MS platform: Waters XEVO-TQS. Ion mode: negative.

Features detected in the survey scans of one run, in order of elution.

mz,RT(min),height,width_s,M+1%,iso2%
227.846,1.47,7.6e6,29,-,-
227.718,1.47,6.8e6,18,-,-
125.412,1.47,6.8e6,63,-,-
150.509,1.47,4.6e6,50,-,-
126.244,1.47,4.4e6,13,-,-
200.894,1.47,4.3e6,13,-,-
325.665,1.47,4.1e6,50,-,-
201.022,1.47,3.6e6,11,-,-
339.557,1.51,5.3e6,45,-,-
61.771,1.51,4.2e6,29,-,-
284.566,1.51,4.1e6,13,-,-
216.386,1.51,4.1e6,26,-,-
326.241,1.56,4.3e6,16,-,-
338.533,1.56,4.3e6,45,-,-
297.370,1.56,4.0e6,40,-,-
61.579,1.56,3.4e6,18,-,-
297.306,1.60,6.7e6,63,-,-
325.985,1.60,5.5e6,11,-,-
296.666,1.60,5.4e6,40,-,-
151.341,1.60,4.9e6,34,-,-
706.469,1.64,9.7e6,11,-,-
706.149,1.64,7.4e6,13,-,-
706.533,1.64,7.4e6,16,-,-
707.365,1.64,5.4e6,16,-,-
326.177,1.64,4.1e6,29,-,-
706.213,1.69,8.1e6,18,-,-
705.957,1.69,8.0e6,13,-,-
706.725,1.69,7.5e6,16,-,-
705.893,1.69,7.2e6,13,-,-
742.377,1.69,7.0e6,21,-,-
742.057,1.69,6.8e6,21,-,-
741.801,1.69,5.2e6,13,-,-
707.429,1.69,4.6e6,11,-,-
741.737,1.69,4.3e6,24,-,-
742.697,1.69,4.0e6,18,-,-
326.369,1.69,3.6e6,47,-,-
510.089,1.73,7.7e6,21,-,-
223.941,1.73,3.7e6,34,-,-
199.677,1.78,9.7e6,16,-,-
199.741,1.78,9.0e6,16,-,-
197.244,1.78,8.6e6,16,-,-
195.260,1.78,8.5e6,8,-,-
199.613,1.78,8.0e6,21,-,-
199.485,1.78,7.8e6,13,-,-
742.249,1.78,6.9e6,21,-,-
199.997,1.78,6.9e6,13,-,-
199.933,1.78,6.6e6,21,-,-
199.549,1.78,6.3e6,18,-,-
199.293,1.78,5.5e6,16,-,-
200.061,1.78,4.7e6,18,-,-
196.156,1.78,4.6e6,24,-,-
199.229,1.78,4.3e6,21,-,-
198.205,1.78,4.0e6,24,-,-
223.557,1.78,3.8e6,32,-,-
742.121,1.82,9.7e6,18,-,-
162.545,1.82,9.3e6,13,-,-
199.869,1.82,9.2e6,13,-,-
209.984,1.82,9.2e6,16,-,-
161.008,1.82,8.9e6,18,-,-
196.092,1.82,8.6e6,18,-,-
162.609,1.82,8.6e6,24,-,-
162.929,1.82,8.2e6,29,-,-
136.872,1.82,8.1e6,8,-,-
161.072,1.82,8.0e6,16,-,-
162.481,1.82,7.9e6,16,-,-
209.472,1.82,7.5e6,11,-,-
136.808,1.82,7.5e6,24,-,-
742.441,1.82,7.2e6,18,-,-
210.112,1.82,7.0e6,13,-,-
136.680,1.82,7.0e6,13,-,-
134.311,1.82,6.9e6,13,-,-
741.993,1.82,6.9e6,18,-,-
742.633,1.82,6.8e6,16,-,-
210.176,1.82,6.8e6,16,-,-
741.865,1.82,6.8e6,21,-,-
136.552,1.82,6.1e6,8,-,-
209.664,1.82,6.1e6,13,-,-
199.421,1.82,6.1e6,21,-,-
162.417,1.82,6.0e6,21,-,-
223.621,1.82,5.5e6,24,-,-
209.536,1.82,5.3e6,13,-,-
135.207,1.82,5.0e6,26,-,-
742.569,1.82,5.0e6,21,-,-
742.505,1.82,4.9e6,24,-,-
164.658,1.82,4.7e6,21,-,-
209.408,1.82,4.3e6,13,-,-
197.180,1.82,3.5e6,16,-,-
162.673,1.86,9.9e6,16,-,-
209.856,1.86,9.1e6,16,-,-
160.752,1.86,8.5e6,21,-,-
209.728,1.86,8.1e6,16,-,-
162.993,1.86,8.0e6,21,-,-
160.688,1.86,7.4e6,24,-,-
209.792,1.86,7.4e6,11,-,-
210.048,1.86,7.2e6,13,-,-
209.600,1.86,6.8e6,16,-,-
160.432,1.86,6.1e6,26,-,-
160.496,1.86,5.7e6,24,-,-
164.978,1.86,5.4e6,18,-,-
210.240,1.86,5.4e6,13,-,-
